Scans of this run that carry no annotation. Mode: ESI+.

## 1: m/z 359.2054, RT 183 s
292.967:20 215.118:10 214.118:100 200.100:64 196.104:16 182.088:35 164.048:9 163.046:13 154.053:10 140.036:29 128.032:52 104.990:21 86.049:15 72.030:13

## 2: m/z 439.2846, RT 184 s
326.193:12 324.212:9 229.132:33 212.121:10 211.118:99 184.123:11 183.119:100 126.018:8 120.041:11 116.029:22 98.014:9 86.049:29 84.032:14 70.014:20

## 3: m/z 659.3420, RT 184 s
659.342:30 491.246:10 345.173:16 344.169:100 316.151:12 247.107:8 245.101:9 229.095:9 227.079:35 217.107:13 199.081:20 169.066:49 141.067:23 120.040:16

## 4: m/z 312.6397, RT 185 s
253.110:35 235.098:39 226.070:17 212.985:19 207.100:12 194.971:28 169.995:22 156.104:14 156.044:37 150.029:20 149.025:100 110.030:74 104.991:30 98.931:10

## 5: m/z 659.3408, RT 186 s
659.341:31 491.246:14 374.158:9 345.172:19 344.169:100 316.151:19 298.132:9 247.106:18 245.105:11 229.094:11 227.083:25 199.080:17 169.066:44 141.067:19

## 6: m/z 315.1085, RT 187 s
235.097:15 226.066:10 194.972:17 176.958:10 169.994:18 156.104:12 156.068:9 156.047:15 150.028:12 149.024:100 116.947:13 110.029:60 104.991:44 98.932:28

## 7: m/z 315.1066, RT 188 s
235.098:8 212.983:6 194.973:19 176.959:8 158.085:5 156.046:5 152.975:5 150.030:6 149.025:100 116.946:14 110.030:24 104.991:32 98.931:9 70.014:5

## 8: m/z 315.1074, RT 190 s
292.970:5 274.956:5 235.093:7 212.987:8 197.947:5 194.976:11 156.045:17 150.029:8 149.025:100 134.959:5 116.945:12 110.030:40 104.990:31 98.931:13

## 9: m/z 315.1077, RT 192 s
235.100:5 212.983:5 194.974:4 176.960:4 156.044:10 152.974:4 150.030:5 149.026:100 134.960:5 116.945:6 110.028:21 104.991:26 98.931:9 84.032:3

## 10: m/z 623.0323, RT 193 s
623.031:100 558.014:31 541.003:8 540.003:89 478.984:4 477.984:31 475.987:19 455.980:15 415.964:11 413.967:11 393.959:17 351.948:6 331.942:9 289.925:6

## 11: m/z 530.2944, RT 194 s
399.193:4 302.080:4 284.120:9 230.134:14 229.132:100 217.112:6 183.119:6 156.054:4 155.049:59 127.048:31 120.041:11 86.048:6 84.034:4 70.013:6

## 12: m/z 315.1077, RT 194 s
292.969:5 235.096:8 212.988:6 194.974:13 176.959:7 156.043:17 152.974:6 150.026:5 149.025:100 134.959:8 110.029:28 104.991:37 98.932:10 70.013:6

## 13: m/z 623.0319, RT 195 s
623.032:100 558.015:27 541.005:10 540.003:85 477.984:32 475.987:19 457.974:5 455.980:15 415.963:11 413.968:14 393.961:19 353.946:6 351.947:9 331.941:8

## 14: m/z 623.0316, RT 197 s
623.032:100 558.014:31 541.006:10 540.003:87 477.983:30 475.988:17 457.975:5 455.981:15 415.964:11 413.968:13 393.960:17 351.946:5 331.939:8 289.925:5

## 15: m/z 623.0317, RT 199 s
623.032:100 558.014:29 541.004:11 540.003:77 477.984:34 475.987:18 457.978:5 455.980:14 415.963:12 413.968:11 393.960:17 351.947:7 331.940:10 289.926:5

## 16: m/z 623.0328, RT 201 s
623.033:100 558.014:32 541.003:8 540.003:84 477.984:30 475.988:18 457.978:4 455.980:13 415.963:10 413.969:12 393.961:17 351.947:6 331.940:9 291.921:4

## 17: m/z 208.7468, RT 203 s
207.099:8 196.982:5 186.904:3 162.067:8 156.043:27 149.020:3 138.031:4 111.030:5 110.030:100 92.999:14 86.048:3 83.013:20 82.004:3 70.014:6

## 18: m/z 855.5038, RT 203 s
855.506:15 497.307:7 496.310:37 459.261:6 398.245:8 397.233:46 369.241:7 361.181:25 360.179:100 298.161:22 296.174:9 263.121:16 233.058:7 197.102:6

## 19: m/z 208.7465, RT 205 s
168.886:2 162.071:10 156.044:19 153.862:3 150.032:3 138.093:3 119.046:2 111.030:6 110.029:100 95.013:3 93.000:10 83.012:11 82.006:2 70.015:10

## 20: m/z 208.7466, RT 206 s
207.096:6 174.998:3 171.875:2 162.071:7 156.043:24 144.943:2 140.978:3 111.032:9 110.030:100 104.990:4 95.017:3 92.997:10 83.013:6 70.013:6

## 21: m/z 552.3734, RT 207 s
552.373:10 337.093:13 324.216:16 230.134:10 229.131:100 211.119:53 183.120:28 156.045:6 129.065:8 110.031:8 102.013:6 86.047:9 84.032:9 70.014:16

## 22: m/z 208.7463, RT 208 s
207.096:6 168.887:7 164.047:3 162.071:4 156.043:19 145.931:3 111.033:6 110.029:100 104.990:3 95.014:5 92.999:12 86.046:3 83.012:16 70.013:13

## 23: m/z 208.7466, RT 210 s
168.888:5 162.070:10 156.042:25 153.863:5 148.052:3 138.029:3 124.049:3 121.000:4 111.033:16 110.030:100 92.998:9 83.013:10 82.004:4 70.013:11

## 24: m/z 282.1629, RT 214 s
255.151:37 209.140:4 158.082:6 135.074:3 124.056:6 123.052:100 120.041:3 112.070:8 110.028:7 101.907:3 98.932:3 96.035:27 91.008:4 84.035:3

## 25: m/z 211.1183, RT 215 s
186.897:5 177.011:5 168.913:5 162.071:4 156.045:14 151.087:4 150.035:5 111.033:5 110.029:100 98.934:5 92.999:16 83.010:16 82.003:7 70.013:7

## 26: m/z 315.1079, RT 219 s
292.972:8 289.138:7 235.097:7 212.985:10 194.971:17 176.962:9 149.025:100 146.062:7 134.959:9 123.051:12 110.031:12 105.994:10 104.991:47 98.932:16

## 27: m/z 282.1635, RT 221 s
256.151:8 255.149:39 209.134:3 186.993:2 158.084:4 137.061:2 124.055:9 123.052:100 112.069:5 110.027:3 105.025:3 98.931:4 96.036:31 94.021:2

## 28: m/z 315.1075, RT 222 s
292.971:5 289.135:10 212.985:6 194.973:7 176.963:5 156.043:8 150.028:16 149.026:100 123.051:22 110.029:20 105.995:5 104.990:39 98.932:7 96.036:16

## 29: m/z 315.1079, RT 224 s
235.095:6 212.987:8 194.971:9 176.959:6 156.041:9 150.029:6 149.026:100 129.066:5 123.051:11 116.945:5 111.037:5 110.028:26 104.990:31 98.932:6

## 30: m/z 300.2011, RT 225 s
300.197:3 254.190:15 188.065:13 152.977:3 143.052:3 142.051:52 129.037:9 128.032:100 110.028:3 101.907:3 100.031:18 98.933:6 82.014:3 70.015:3

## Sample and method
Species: Paenibacillus peoriae
Acquired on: impact HD
Extract: water
Setting: growth temperature 30 C
Medium: DSMZ medium 830
Strain: DSM 8320
Dataset: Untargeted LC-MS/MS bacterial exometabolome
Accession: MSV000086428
